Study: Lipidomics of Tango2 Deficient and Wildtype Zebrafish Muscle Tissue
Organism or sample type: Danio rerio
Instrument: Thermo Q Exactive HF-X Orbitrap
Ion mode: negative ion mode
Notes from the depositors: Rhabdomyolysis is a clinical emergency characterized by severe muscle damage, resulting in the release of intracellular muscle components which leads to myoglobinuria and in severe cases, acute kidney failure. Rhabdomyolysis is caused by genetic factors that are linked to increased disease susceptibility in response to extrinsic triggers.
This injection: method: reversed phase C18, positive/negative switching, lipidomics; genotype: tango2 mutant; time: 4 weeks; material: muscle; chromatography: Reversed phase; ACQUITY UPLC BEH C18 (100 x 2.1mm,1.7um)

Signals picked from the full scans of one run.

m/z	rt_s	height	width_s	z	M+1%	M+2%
1666.9634	55	2.5e5	13	-	-	-
855.0913	56	1.8e5	10	-	-	-
680.0290	58	2.3e5	19	-	-	-
332.9966	58	2.0e5	16	-	-	-
332.1129	58	2.0e5	11	-	-	-
267.8480	59	2.5e5	19	-	-	-
823.0754	60	4.3e5	24	-	-	-
481.0088	62	2.1e5	31	-	-	-
451.0180	63	2.8e5	22	-	-	-
440.9963	63	2.1e5	9	-	-	-
867.0827	63	2.0e5	6	-	-	-
320.9960	63	1.4e5	13	-	-	-
491.0488	66	2.4e5	14	-	-	-
612.0405	66	1.5e5	13	-	-	-
591.2618	69	5.8e5	5	-	-	-
743.3727	69	4.7e5	10	-	-	-
553.2867	70	7.2e5	10	-	-	-
294.0851	70	7.1e5	5	-	-	-
527.2713	70	6.3e5	8	-	-	-
613.3092	70	6.1e5	8	-	-	-
611.2939	70	5.8e5	7	-	-	-
745.3894	70	5.7e5	7	-	-	-
659.3528	70	5.5e5	7	-	-	-
581.2820	70	5.1e5	11	-	-	-
729.3948	70	5.0e5	8	-	-	-
655.3573	70	5.0e5	14	-	-	-
657.3366	70	4.9e5	10	-	-	-
289.1297	70	4.8e5	14	-	-	-
789.4168	70	4.7e5	7	-	-	-
625.3100	70	4.7e5	12	-	-	-
671.3527	70	4.6e5	15	-	-	-
727.3792	70	4.4e5	8	-	-	-
667.2792	70	4.1e5	5	-	-	-
771.4044	70	3.9e5	11	-	-	-
699.3829	70	3.8e5	12	-	-	-
665.3417	70	3.8e5	14	-	-	-
355.1412	70	3.7e5	14	-	-	-
506.2701	70	3.7e5	10	-	-	-
725.3630	70	3.6e5	11	-	-	-
435.1882	70	3.5e5	11	-	-	-
773.4217	70	3.2e5	5	-	-	-
623.2934	70	3.2e5	7	-	-	-
753.3941	70	3.1e5	8	-	-	-
639.2858	70	3.1e5	8	-	-	-
517.2087	70	3.1e5	18	-	-	-
819.4300	70	3.1e5	7	-	-	-
523.2410	70	3.0e5	12	-	-	-
697.3298	70	2.9e5	7	-	-	-
695.3525	70	2.8e5	15	-	-	-
847.4603	70	2.8e5	7	-	-	-
801.4176	70	2.4e5	8	-	-	-
477.2353	72	7.2e5	14	-	-	-
463.2199	72	7.2e5	14	-	-	-
597.3143	72	7.0e5	12	-	-	-
493.2301	72	6.8e5	14	-	-	-
653.3415	72	6.3e5	8	-	-	-
533.2620	72	5.7e5	10	-	-	-
669.3370	72	5.6e5	11	-	-	-
577.2886	72	5.5e5	17	-	-	-
551.2723	72	5.4e5	10	-	-	-
581.3198	72	5.2e5	10	-	-	-
495.2459	72	5.2e5	12	-	-	-
623.3300	72	5.0e5	11	-	-	-
479.2145	72	5.0e5	12	-	-	-
547.1836	72	4.9e5	10	-	-	-
215.0926	72	4.7e5	12	-	-	-
711.3829	72	4.6e5	11	-	-	-
461.2043	72	4.5e5	12	-	-	-
353.1251	72	4.5e5	14	-	-	-
569.2827	72	4.5e5	10	-	-	-
739.3412	72	4.5e5	5	-	-	-
783.4061	72	4.3e5	7	-	-	-
683.3520	72	4.2e5	12	-	-	-
437.2036	72	4.1e5	10	-	-	-
505.2305	72	3.8e5	12	-	-	-
501.2721	72	3.6e5	14	-	-	-
435.2247	72	3.6e5	14	-	-	-
649.3104	72	2.9e5	12	-	-	-
491.2142	72	2.8e5	12	-	-	-
619.2604	72	2.7e5	7	-	-	-
655.3199	72	2.3e5	7	-	-	-
315.1458	73	6.9e5	14	-	-	-
637.3464	73	6.9e5	12	-	-	-
347.1718	73	6.7e5	10	-	-	-
535.2781	73	6.3e5	14	-	-	-
354.1390	73	6.1e5	12	-	-	-
529.1729	73	5.7e5	12	-	-	-
595.2988	73	5.6e5	14	1	47	-
371.1721	73	5.5e5	15	-	-	-
507.2460	73	5.4e5	10	-	-	-
561.2935	73	5.4e5	11	-	-	-
241.1083	73	5.2e5	15	-	-	-
641.3409	73	5.0e5	8	-	-	-
519.2824	73	5.0e5	14	-	-	-
479.2507	73	4.8e5	14	-	-	-
453.2350	73	4.7e5	11	-	-	-
445.2089	73	4.6e5	8	-	-	-
459.2254	73	4.6e5	10	-	-	-
609.3146	73	4.6e5	11	-	-	-
355.1770	73	4.6e5	11	-	-	-
679.3578	73	4.4e5	12	-	-	-
643.3575	73	4.3e5	5	-	-	-
331.1405	73	4.1e5	11	-	-	-
569.3190	73	4.1e5	8	-	-	-
501.2356	73	4.0e5	12	-	-	-
473.2404	73	4.0e5	15	-	-	-
697.3667	73	3.8e5	10	-	-	-
287.1141	73	3.7e5	11	-	-	-
437.2402	73	3.7e5	11	-	-	-
363.1666	73	3.6e5	12	-	-	-
575.2730	73	3.6e5	11	-	-	-
449.2038	73	3.6e5	12	-	-	-
683.3886	73	3.6e5	7	-	-	-
577.3245	73	3.5e5	12	-	-	-
667.3567	73	3.3e5	8	-	-	-
399.2030	73	3.3e5	11	-	-	-
537.2930	73	3.2e5	12	-	-	-
541.2872	73	3.0e5	12	-	-	-
665.3054	73	3.0e5	11	-	-	-
377.1827	73	3.0e5	8	-	-	-
291.1457	73	2.8e5	7	-	-	-
357.1561	73	2.8e5	15	-	-	-
317.1611	74	7.2e5	14	-	-	-
461.2405	74	7.0e5	14	-	-	-
507.2823	74	6.7e5	14	-	-	-
445.2452	74	6.5e5	11	-	-	-
429.2139	74	6.1e5	14	-	-	-
493.2667	74	6.1e5	10	-	-	-
567.3035	74	6.0e5	12	-	-	-
283.1556	74	6.0e5	12	-	-	-
405.2138	74	5.9e5	14	-	-	-
329.1613	74	5.9e5	12	-	-	-
327.1455	74	5.7e5	7	-	-	-
239.0929	74	5.7e5	10	-	-	-
487.2559	74	5.4e5	12	-	-	-
625.3461	74	5.3e5	14	-	-	-
433.2089	74	5.3e5	12	-	-	-
413.2189	74	5.1e5	11	-	-	-
545.2980	74	5.1e5	15	-	-	-
443.2297	74	5.1e5	11	-	-	-
385.1876	74	5.0e5	10	-	-	-
619.3360	74	5.0e5	11	-	-	-
417.2137	74	5.0e5	12	-	-	-
415.1982	74	4.7e5	10	-	-	-
681.3722	74	4.6e5	12	-	-	-
565.2880	74	4.4e5	15	-	-	-
375.1668	74	4.4e5	11	-	-	-
519.2462	74	4.4e5	12	-	-	-
601.3260	74	4.3e5	18	-	-	-
339.1818	74	4.2e5	10	-	-	-
463.2561	74	4.2e5	8	-	-	-
607.3354	74	4.1e5	14	-	-	-
565.3246	74	4.1e5	12	-	-	-
607.2988	74	4.0e5	10	-	-	-
503.2875	74	4.0e5	12	-	-	-
549.2564	74	4.0e5	12	-	-	-
401.2191	74	4.0e5	11	-	-	-
751.4149	74	4.0e5	10	-	-	-
583.2981	74	3.9e5	12	-	-	-
511.2769	74	3.8e5	14	-	-	-
639.3616	74	3.8e5	14	-	-	-
591.3047	74	3.8e5	15	-	-	-
649.3816	74	3.8e5	14	-	-	-
489.2354	74	3.6e5	11	-	-	-
605.3568	74	3.6e5	11	-	-	-
451.2559	74	3.6e5	8	-	-	-
589.3248	74	3.6e5	12	-	-	-
755.4092	74	3.6e5	11	-	-	-
361.1512	74	3.5e5	14	-	-	-
573.3302	74	3.5e5	17	-	-	-
297.1349	74	3.4e5	10	-	-	-
255.1240	74	3.4e5	15	-	-	-
391.1619	74	3.3e5	12	-	-	-
593.2838	74	3.3e5	12	-	-	-
447.2613	74	3.3e5	15	-	-	-
721.4039	74	3.3e5	10	-	-	-
661.3823	74	3.2e5	12	-	-	-
467.2506	74	3.1e5	10	-	-	-
575.3461	74	3.1e5	8	-	-	-
529.3049	74	3.0e5	14	-	-	-
767.4108	74	2.9e5	11	-	-	-
649.3468	74	2.9e5	15	-	-	-
275.1506	74	2.9e5	11	-	-	-
637.3104	74	2.9e5	15	-	-	-
751.3790	74	2.9e5	6	-	-	-
521.2975	74	2.9e5	8	-	-	-
647.3300	74	2.8e5	10	-	-	-
861.6056	74	2.7e5	27	-	-	-
633.3511	74	2.7e5	8	-	-	-
827.4302	74	2.5e5	11	-	-	-
287.1505	74	2.5e5	10	-	-	-
413.1826	74	2.4e5	7	-	-	-
529.2658	74	2.3e5	10	-	-	-
255.1066	76	7.3e5	6	-	-	-
549.2934	76	6.2e5	12	-	-	-
547.3146	76	6.2e5	11	-	-	-
371.2082	76	6.2e5	12	-	-	-
315.1820	76	5.9e5	14	-	-	-
473.2793	76	5.8e5	15	-	-	-
227.1290	76	5.7e5	11	-	-	-
341.1974	76	5.7e5	15	-	-	-
561.2369	76	5.3e5	10	-	-	-
503.2516	76	5.1e5	15	-	-	-
509.2616	76	5.1e5	12	-	-	-
301.1661	76	5.1e5	11	-	-	-
679.3926	76	4.9e5	8	-	-	-
635.3305	76	4.8e5	14	-	-	-
499.1984	76	4.8e5	14	-	-	-
271.1556	76	4.5e5	7	-	-	-
417.2504	76	4.5e5	8	-	-	-
651.3264	76	4.5e5	12	-	-	-
375.2032	76	4.5e5	15	-	-	-
491.2872	76	4.4e5	10	-	-	-
693.3712	76	4.3e5	11	-	-	-
603.3408	76	4.3e5	12	-	-	-
609.3508	76	4.2e5	7	-	-	-
551.3088	76	4.2e5	12	-	-	-
517.2669	76	4.1e5	12	-	-	-
575.3089	76	4.1e5	14	-	-	-
381.2310	76	4.0e5	17	-	-	-
343.1766	76	3.9e5	10	-	-	-
665.3781	76	3.8e5	11	-	-	-
471.2609	76	3.8e5	11	-	-	-
559.2771	76	3.6e5	6	-	-	-
505.3026	76	3.5e5	10	-	-	-
459.2609	76	3.5e5	12	-	-	-
591.3410	76	3.4e5	12	-	-	-
621.3150	76	3.4e5	15	-	-	-
475.2923	76	3.4e5	12	-	-	-
677.3769	76	3.4e5	8	-	-	-
387.1671	76	3.3e5	11	-	-	-
549.3297	76	3.2e5	10	-	-	-
605.3204	76	3.1e5	14	-	-	-
647.3666	76	3.1e5	10	-	-	-
239.1291	76	3.0e5	18	-	-	-
735.4195	76	3.0e5	11	-	-	-
509.2976	76	2.9e5	8	-	-	-
495.2817	76	2.9e5	10	-	-	-
455.2661	76	2.9e5	15	-	-	-
723.3836	76	2.9e5	11	-	-	-
540.2763	76	2.8e5	11	-	-	-
283.1192	76	2.7e5	10	-	-	-
443.2661	76	2.7e5	10	-	-	-
663.3614	76	2.6e5	10	-	-	-
545.2613	76	2.6e5	8	-	-	-
485.2406	76	2.6e5	12	-	-	-
435.2609	76	2.5e5	10	-	-	-
331.1770	77	6.9e5	14	-	-	-
285.1711	77	5.8e5	14	-	-	-
325.2026	77	5.5e5	14	-	-	-
543.2248	77	5.2e5	11	-	-	-
433.2452	77	5.2e5	10	-	-	-
413.2553	77	4.9e5	10	-	-	-
269.1398	77	4.6e5	15	-	-	-
383.2447	77	4.4e5	14	-	-	-
243.1239	77	4.4e5	12	-	-	-
457.2819	77	4.4e5	10	-	-	-
491.2523	77	4.2e5	17	-	-	-
401.1825	77	3.9e5	15	-	-	-
215.1290	77	3.9e5	13	-	-	-
427.2344	77	3.8e5	12	-	-	-
373.2239	77	3.7e5	15	-	-	-
485.2781	77	3.7e5	20	-	-	-
721.3665	77	3.3e5	10	-	-	-
385.2242	77	3.1e5	13	-	-	-
547.2775	77	3.1e5	15	-	-	-
341.1613	77	3.0e5	14	-	-	-
431.2660	77	2.8e5	12	-	-	-
651.3608	77	2.6e5	11	-	-	-
794.0751	77	2.5e5	6	-	-	-
256.1924	77	2.5e5	8	-	-	-
255.0879	77	2.4e5	10	-	-	-
501.3085	77	2.4e5	11	-	-	-
427.2708	77	2.3e5	14	-	-	-
603.3040	77	2.2e5	7	-	-	-
387.2037	78	7.3e5	14	-	-	-
211.1341	78	6.1e5	12	-	-	-
229.1447	78	5.4e5	15	-	-	-
255.1606	78	4.8e5	11	-	-	-
355.2133	78	4.8e5	14	-	-	-
621.3514	78	4.4e5	14	-	-	-
429.2503	78	4.3e5	12	-	-	-
313.2025	78	3.6e5	15	-	-	-
349.1874	78	3.5e5	8	-	-	-
589.3620	78	3.1e5	13	-	-	-
425.2567	78	2.9e5	21	-	-	-
371.2444	78	2.9e5	19	-	-	-
211.0979	78	2.8e5	8	-	-	-
633.3157	78	2.8e5	15	-	-	-
493.3025	78	2.5e5	10	-	-	-
383.1716	78	2.3e5	8	-	-	-
423.2762	78	2.0e5	14	-	-	-
218.9162	80	4.7e5	14	-	-	-
399.2394	80	4.6e5	14	-	-	-
389.2192	80	4.1e5	12	-	-	-
385.2603	80	4.1e5	13	-	-	-
560.0428	80	3.6e5	135	-	-	-
339.2182	80	3.6e5	15	-	-	-
285.1345	80	3.3e5	12	-	-	-
469.2825	80	3.2e5	14	-	-	-
281.1764	80	3.1e5	11	-	-	-
439.2708	80	2.3e5	11	-	-	-
295.1921	80	2.2e5	11	-	-	-
455.3029	80	2.1e5	16	-	-	-
513.3448	80	1.6e5	9	-	-	-
271.1920	81	5.3e5	17	-	-	-
297.2074	81	4.4e5	17	-	-	-
369.2652	81	4.0e5	34	-	-	-
327.1817	81	3.3e5	12	-	-	-
443.3025	81	2.4e5	14	-	-	-
459.2974	81	2.3e5	13	-	-	-
203.0561	81	2.2e5	13	-	-	-
283.1921	83	7.3e5	20	-	-	-
213.1497	83	6.3e5	15	-	-	-
327.2182	83	5.3e5	16	-	-	-
357.2290	83	5.2e5	14	-	-	-
397.2606	83	3.9e5	16	-	-	-
367.2495	83	3.3e5	21	-	-	-
497.1685	83	3.2e5	14	-	-	-
309.2074	83	3.2e5	8	-	-	-
239.1654	83	2.9e5	18	-	-	-
369.2289	83	2.6e5	14	-	-	-
355.2495	83	2.5e5	26	-	-	-
545.2401	83	2.5e5	7	-	-	-
253.1450	84	7.2e5	14	-	-	-
253.1812	84	4.9e5	14	-	-	-
579.2028	84	3.9e5	13	-	-	-
447.1670	84	3.2e5	14	-	-	-
399.2760	84	3.1e5	30	-	-	-
321.2105	84	2.8e5	23	-	-	-
527.2292	84	2.8e5	9	-	-	-
529.2455	84	2.5e5	14	-	-	-
374.2455	85	5.0e5	16	-	-	-
353.2338	85	3.6e5	13	-	-	-
257.1761	85	3.3e5	17	-	-	-
249.1535	85	2.3e5	13	-	-	-
341.2339	87	6.0e5	24	1	29	-
344.9964	87	1.7e5	16	-	-	-
270.2082	88	6.9e5	16	-	-	-
267.1440	88	4.8e5	33	-	-	-
266.9864	88	2.3e5	11	-	-	-
405.0155	90	2.6e5	13	-	-	-
612.0400	90	2.1e5	16	-	-	-
311.2234	93	6.9e5	29	-	-	-
313.2389	93	4.2e5	35	-	-	-
461.0034	93	2.3e5	30	-	-	-
491.0500	93	2.2e5	13	-	-	-
861.6242	94	2.3e5	10	-	-	-
355.1682	96	4.2e5	15	-	-	-
295.2280	96	3.4e5	31	-	-	-
547.0245	96	2.7e5	12	-	-	-
341.0032	96	2.2e5	14	-	-	-
320.1906	97	6.4e5	9	-	-	-
895.1372	97	2.7e5	23	-	-	-
343.2495	97	1.8e5	12	-	-	-
285.2074	98	6.0e5	20	-	-	-
864.5498	98	3.8e5	27	-	-	-
863.6271	98	3.1e5	12	-	-	-
862.5414	98	2.7e5	7	-	-	-
282.0986	98	1.8e5	16	-	-	-
218.8992	98	1.6e5	13	-	-	-
514.0393	100	3.6e5	9	-	-	-
796.0861	100	2.7e5	6	-	-	-
669.0523	100	2.4e5	29	-	-	-
327.2546	100	2.2e5	22	-	-	-
475.2629	101	5.4e5	32	-	-	-
309.1534	101	3.6e5	30	-	-	-
520.0733	101	2.5e5	6	-	-	-
245.0796	101	2.3e5	37	-	-	-
793.0691	101	2.2e5	14	-	-	-
323.1689	103	5.2e5	33	-	-	-
367.0348	103	2.1e5	27	-	-	-
332.9971	103	2.0e5	12	-	-	-
325.2387	104	4.9e5	22	-	-	-
301.6739	104	3.4e5	12	-	-	-
501.0157	104	3.1e5	56	-	-	-
861.0558	104	2.6e5	36	-	-	-
491.0495	104	2.2e5	7	-	-	-
339.2546	106	2.5e5	14	-	-	-
606.0689	107	6.5e5	10	-	-	-
279.1638	107	5.7e5	27	-	-	-
320.9972	107	2.0e5	20	-	-	-
294.1832	107	1.7e5	10	-	-	-
642.0462	109	5.9e5	14	-	-	-
383.2811	109	4.7e5	24	-	-	-
644.0435	110	6.5e5	9	1	42	-
1075.0793	110	3.0e5	69	-	-	-
863.6136	111	4.4e5	16	-	-	-
299.2230	111	2.4e5	14	-	-	-
201.8348	111	2.0e5	23	-	-	-
434.0264	113	2.8e5	28	-	-	-
216.9891	113	1.9e5	12	-	-	-
385.0102	114	2.2e5	7	-	-	-
361.0095	114	2.1e5	27	-	-	-
481.0094	116	3.7e5	33	-	-	-
263.8896	117	2.0e5	12	-	-	-
526.2953	119	4.5e5	13	-	-	-
410.1624	119	3.8e5	39	-	-	-
473.2838	119	2.8e5	16	-	-	-
1666.9689	119	2.4e5	10	-	-	-
